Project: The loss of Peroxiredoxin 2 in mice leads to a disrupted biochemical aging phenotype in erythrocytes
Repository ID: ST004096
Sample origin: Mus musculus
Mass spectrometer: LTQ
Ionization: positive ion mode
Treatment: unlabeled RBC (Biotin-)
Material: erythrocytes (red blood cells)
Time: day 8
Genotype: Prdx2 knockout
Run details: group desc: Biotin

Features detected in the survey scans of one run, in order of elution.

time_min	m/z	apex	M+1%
5.54	556.2	2.4e4	-
5.54	600.5	2.4e4	-
5.54	846.5	2.3e4	-
5.54	644.4	2.3e4	-
5.54	483.2	2.0e4	-
5.54	612.1	1.9e4	-
5.54	886.3	1.5e4	-
5.54	293.3	1.4e4	-
5.54	540.3	1.0e4	-
5.54	348.0	9.2e3	-
5.54	901.8	7.7e3	-
5.55	746.5	6.2e4	53
5.55	243.3	5.5e4	-
5.55	471.6	4.0e4	-
5.55	561.5	3.5e4	-
5.55	512.3	3.4e4	-
5.55	729.5	2.4e4	-
5.55	762.0	2.4e4	-
5.55	765.2	2.2e4	-
5.55	730.4	2.2e4	-
5.55	904.9	1.7e4	-
5.55	636.9	1.4e4	-
5.55	236.2	1.2e4	-
5.55	667.5	9.4e3	-
5.55	143.1	7.9e3	-
5.55	991.5	7.2e3	-
5.55	468.3	4.9e4	-
5.55	858.7	4.4e4	40
5.55	340.4	3.0e4	-
5.55	878.5	2.8e4	-
5.55	244.2	2.0e4	-
5.55	577.6	1.5e4	-
5.55	216.3	1.4e4	-
5.56	336.3	4.1e4	-
5.56	381.2	2.6e4	-
5.56	564.3	2.4e4	-
5.56	578.4	1.5e4	-
5.56	865.0	8.0e3	-
5.56	716.6	7.0e3	-
5.57	292.1	5.1e4	-
5.57	793.1	3.1e4	-
5.57	780.9	1.3e4	-
5.57	536.2	1.2e4	-
5.57	160.3	8.9e3	-
5.57	306.2	6.8e3	-
5.57	412.9	1.1e4	-
5.57	233.1	1.0e4	-
5.58	270.3	2.9e4	-
5.58	870.6	8.1e3	-
5.59	146.2	8.1e3	-
5.59	777.7	6.7e3	-
5.59	408.5	1.7e4	-
5.59	697.7	8.6e3	-
5.60	694.7	3.0e4	-
5.60	409.3	1.8e4	-
5.61	650.4	2.6e4	36
5.61	696.7	8.5e3	-
5.62	404.2	3.1e4	-
5.62	803.3	1.1e4	-
5.62	214.1	8.5e3	-
5.62	826.5	8.0e3	-
5.63	549.3	1.1e4	-
5.63	886.8	6.8e3	-
5.63	792.5	4.3e4	76
5.63	503.3	1.9e4	-
5.63	715.0	1.6e4	-
5.63	170.2	1.4e4	-
5.63	570.4	1.3e4	-
5.63	437.3	1.2e4	-
5.63	194.2	7.1e3	-
5.64	453.3	5.0e4	-
5.64	891.7	3.7e4	-
5.64	526.2	2.7e4	24
5.64	542.3	2.0e4	36
5.64	798.2	1.8e4	-
5.64	253.2	1.1e4	-
5.64	892.1	4.9e4	-
5.64	894.0	2.8e4	-
5.64	889.0	1.8e4	-
5.64	903.7	1.7e4	66
5.64	764.1	1.7e4	-
5.64	212.2	1.5e4	-
5.64	778.4	1.5e4	71
5.64	532.2	1.4e4	-
5.64	539.8	1.3e4	-
5.64	915.7	1.2e4	-
5.64	848.6	9.6e3	-
5.64	740.4	8.1e3	-
5.65	468.1	2.5e4	-
5.65	283.2	1.7e4	-
5.65	477.4	1.7e4	-
5.65	254.1	1.6e4	-
5.65	408.2	1.6e4	-
5.65	648.2	1.6e4	-
5.65	273.2	1.6e4	-
5.65	820.3	1.5e4	-
5.65	568.0	1.3e4	-
5.65	429.2	1.3e4	-
5.66	835.9	2.9e4	-
5.66	147.2	2.2e4	-
5.66	743.4	2.1e4	69
5.66	533.4	1.9e4	-
5.66	306.1	1.9e4	-
5.66	478.2	1.9e4	-
5.66	400.6	1.7e4	-
5.66	378.4	1.7e4	-
5.66	255.3	1.6e4	-
5.66	663.5	1.6e4	-
5.66	434.0	1.5e4	-
5.66	300.2	1.5e4	-
5.66	649.5	1.5e4	-
5.66	491.0	1.3e4	-
5.66	342.2	1.3e4	-
5.66	264.2	1.3e4	-
5.66	263.3	1.2e4	-
5.66	294.1	1.1e4	-
5.66	486.0	1.1e4	-
5.66	131.2	1.1e4	-
5.66	305.3	9.9e3	-
5.66	696.4	9.4e3	60
5.66	879.8	8.4e3	-
5.66	158.3	8.3e3	-
5.66	644.4	8.2e3	-
5.66	578.7	8.0e3	-
5.66	162.1	7.5e3	-
5.66	259.2	7.3e3	-
5.66	940.5	6.7e3	-
5.66	411.9	5.3e4	34
5.66	307.1	4.3e4	34
5.66	392.1	4.0e4	-
5.66	362.2	3.2e4	-
5.66	436.0	3.0e4	-
5.66	393.4	3.0e4	-
5.66	399.3	2.9e4	-
5.66	350.2	2.4e4	-
5.66	377.4	2.3e4	-
5.66	450.2	2.2e4	-
5.66	327.4	2.0e4	-
5.66	434.6	2.0e4	-
5.66	382.3	2.0e4	-
5.66	648.4	1.9e4	-
5.66	487.4	1.8e4	-
5.66	229.2	1.7e4	-
5.66	241.2	1.3e4	-
5.66	349.3	1.3e4	-
5.66	281.2	1.2e4	-
5.66	366.1	1.2e4	-
5.66	351.3	1.2e4	-
5.66	292.2	1.2e4	-
5.66	260.2	1.1e4	-
5.66	265.2	1.1e4	-
5.66	495.6	1.0e4	-
5.66	776.3	9.2e3	-
5.66	496.3	9.0e3	-
5.66	597.5	7.9e3	-
5.66	446.4	7.8e3	-
5.66	275.5	7.1e3	-
5.66	635.0	7.0e3	-
5.66	118.2	7.0e3	-
5.67	329.4	5.8e4	-
5.67	435.5	4.3e4	-
5.67	441.3	3.8e4	-
5.67	489.5	3.8e4	-
5.67	753.5	3.7e4	-
5.67	313.2	3.7e4	-
5.67	501.8	3.6e4	-
5.67	426.1	3.4e4	-
5.67	854.5	2.8e4	-
5.67	234.1	2.7e4	-
5.67	492.2	2.7e4	-
5.67	678.5	2.5e4	63
5.67	337.2	2.0e4	-
5.67	428.1	1.9e4	-
5.67	314.2	1.9e4	-
5.67	719.5	1.9e4	-
5.67	335.3	1.8e4	-
5.67	343.2	1.7e4	-
5.67	493.4	1.6e4	-
5.67	389.3	1.6e4	-
5.67	304.2	1.6e4	-
5.67	850.2	1.6e4	66
5.67	262.2	1.5e4	-
5.67	479.1	1.4e4	-
5.67	430.3	1.3e4	-
5.67	216.1	1.3e4	-
5.67	510.4	1.2e4	-
5.67	290.2	1.2e4	-
5.67	508.3	1.2e4	-
5.67	664.6	1.1e4	-
5.67	247.1	1.1e4	-
5.67	857.6	1.1e4	-
5.67	375.3	1.1e4	-
5.67	656.3	1.0e4	-
5.67	317.2	9.9e3	-
5.67	155.1	9.6e3	-
5.67	875.5	9.1e3	-
5.67	267.3	8.8e3	-
5.67	261.3	8.7e3	-
5.67	888.4	8.5e3	-
5.67	606.4	7.9e3	-
5.67	448.3	7.2e3	-
5.68	490.0	4.1e4	-
5.68	413.3	3.3e4	42
5.68	861.5	2.9e4	64
5.68	282.3	2.7e4	-
5.68	363.2	2.5e4	-
5.68	770.4	1.8e4	-
5.68	398.3	1.8e4	-
5.68	322.4	1.8e4	-
5.68	422.2	1.7e4	-
5.68	502.4	1.7e4	-
5.68	423.3	1.6e4	-
5.68	494.3	1.5e4	-
5.68	369.4	1.5e4	-
5.68	444.2	1.4e4	-
5.68	466.3	1.4e4	-
5.68	347.3	1.4e4	-
5.68	348.1	1.4e4	-
5.68	530.3	1.4e4	-
5.68	320.3	1.2e4	-
5.68	912.3	1.2e4	76
5.68	701.7	1.2e4	-
5.68	716.5	1.1e4	-
5.68	880.6	1.1e4	-
5.68	616.6	9.6e3	-
5.68	291.4	9.0e3	-
5.68	193.2	8.3e3	-
5.68	513.5	8.0e3	-
5.68	515.5	6.8e3	-
5.68	356.2	6.2e4	24
5.68	418.5	4.8e4	-
5.68	411.3	4.6e4	-
5.68	772.6	3.0e4	69
5.68	361.4	2.4e4	-
5.68	771.5	2.2e4	-
5.68	830.6	2.2e4	-
5.68	339.3	2.0e4	-
5.68	372.3	1.7e4	-
5.68	341.3	1.6e4	-
5.68	835.2	1.6e4	-
5.68	587.4	1.5e4	-
5.68	728.4	1.5e4	-
5.68	371.2	1.4e4	-
5.68	370.3	1.4e4	-
5.68	433.3	1.4e4	-
5.68	799.5	1.2e4	-
5.68	628.3	1.2e4	-
5.68	791.2	1.1e4	-
5.68	721.9	1.1e4	-
5.68	610.2	1.0e4	-
5.68	592.4	1.0e4	-
5.68	509.3	9.3e3	-
5.68	507.3	8.4e3	-
5.68	677.7	8.3e3	-
5.68	640.6	7.3e3	-
5.68	690.6	6.7e3	-
5.69	729.5	5.2e4	58
5.69	796.4	3.7e4	36
5.69	751.5	3.5e4	-
5.69	816.7	2.8e4	-
5.69	435.1	2.8e4	-
5.69	855.4	2.0e4	-
5.69	406.4	1.7e4	-
5.69	405.3	1.7e4	-
5.69	861.8	1.5e4	-
5.69	373.3	1.4e4	-
5.69	684.3	1.4e4	-
5.69	318.1	1.4e4	-
5.69	741.8	1.3e4	-
5.69	860.4	1.1e4	-
5.69	516.4	8.1e3	-
5.70	775.5	1.5e4	-
5.70	380.3	1.1e4	-
5.70	622.5	9.4e3	-
5.70	569.5	8.2e3	-
5.70	429.3	7.4e3	-
5.70	482.2	5.1e4	37
5.70	766.4	2.4e4	-
5.70	427.6	1.6e4	-
5.70	926.6	1.4e4	-
5.70	467.4	1.2e4	-
5.70	858.5	1.1e4	-
5.70	815.4	1.0e4	-
5.70	379.3	9.6e3	-
5.70	826.8	8.2e3	-
5.70	506.2	7.9e3	-
5.70	658.5	7.0e3	-
5.71	512.1	3.5e4	41
5.71	346.2	2.6e4	-
5.71	481.5	2.2e4	-
5.71	358.2	1.6e4	-
5.71	925.8	1.4e4	-
5.71	257.2	1.0e4	-
5.71	334.3	9.5e3	-
5.71	486.3	7.7e3	-
5.71	137.2	7.1e3	-
5.71	371.5	6.7e3	-
5.72	838.5	1.7e4	-
5.72	788.4	1.5e4	-
5.72	228.2	1.2e4	-
5.72	321.3	1.0e4	-
5.72	744.3	8.1e3	-
5.72	672.4	7.4e3	-
5.72	519.3	7.2e3	-
5.72	816.4	2.8e4	-
5.72	310.4	2.0e4	-
5.72	303.3	1.1e4	-
5.72	591.5	1.0e4	-
5.72	219.1	9.8e3	-
5.72	911.3	8.1e3	-
5.72	634.5	7.8e3	-
5.72	558.3	6.6e3	-
5.72	116.2	6.5e3	-
5.73	384.3	3.8e4	-
5.73	813.0	2.7e4	-
5.73	336.9	2.4e4	-
5.73	802.5	2.2e4	-
5.73	801.6	1.7e4	-
5.73	584.3	1.4e4	-
5.73	434.3	1.2e4	-
5.73	302.2	1.2e4	-
5.73	105.1	7.9e3	-
5.73	652.6	6.9e3	-
5.74	548.2	4.1e4	33
5.74	547.4	2.0e4	-
5.74	540.4	1.7e4	40
5.74	546.4	1.5e4	-
5.74	501.5	1.5e4	-
5.74	504.4	1.2e4	45
5.74	860.9	9.3e3	-
5.74	250.1	9.3e3	-
5.74	778.8	7.0e3	-
5.74	852.5	6.5e3	-
5.74	399.0	4.3e4	41
5.74	496.3	2.2e4	-
5.74	172.3	1.5e4	-
5.74	100.2	1.3e4	-
5.74	428.1	1.2e4	-
5.74	248.2	7.6e3	-
5.74	134.2	6.6e3	-
5.75	394.5	5.5e4	-
5.75	793.7	3.0e4	-
5.75	452.2	1.5e4	-
5.75	848.1	8.5e3	-
5.75	767.4	8.2e3	-
5.75	884.4	7.9e3	71
5.76	366.4	1.1e4	-
5.76	842.0	4.9e4	-
5.76	825.0	2.0e4	-
5.76	337.2	1.3e4	-
5.76	366.2	7.7e3	-
5.77	797.7	1.6e4	-
5.77	320.0	1.5e4	-
5.77	343.1	1.5e4	-
5.78	440.1	4.0e4	-
5.78	364.2	1.5e4	-
5.78	315.3	1.3e4	-
5.78	720.4	1.2e4	-
5.78	830.8	1.2e4	-
5.78	350.4	1.1e4	-
5.78	274.1	1.0e4	-
5.78	390.5	2.6e4	-
5.78	824.5	2.4e4	-
5.78	872.2	1.6e4	-
5.78	160.3	1.4e4	-
5.78	170.2	1.3e4	-
5.78	119.1	8.0e3	-
5.78	238.2	6.8e3	-
5.79	841.5	3.2e4	-
5.79	740.3	3.1e4	50
5.79	386.3	1.9e4	-
5.79	301.2	1.3e4	-
5.79	334.2	1.3e4	-
5.79	442.2	1.3e4	-
5.79	828.5	1.2e4	-
5.79	258.2	1.2e4	-
5.79	319.5	9.9e3	-
5.79	249.3	9.4e3	-
5.79	679.4	9.1e3	-
5.79	572.2	7.1e3	-
5.79	510.3	7.1e3	-
5.80	467.2	5.3e4	42
5.80	344.0	4.2e4	-
5.80	869.6	4.1e4	81
5.80	402.4	2.6e4	-
5.80	230.2	1.6e4	-
5.80	844.2	1.5e4	-
5.80	427.2	1.5e4	-
5.80	432.3	1.2e4	-
5.80	829.5	1.2e4	-
5.80	890.3	1.1e4	-
5.80	855.6	1.0e4	-
5.80	861.4	9.9e3	-
5.80	303.2	9.5e3	-
5.80	751.8	9.3e3	-
5.80	421.1	8.8e3	-
5.80	460.3	8.8e3	-
5.80	309.3	8.5e3	-
5.80	216.1	8.4e3	-
5.80	221.1	7.8e3	-
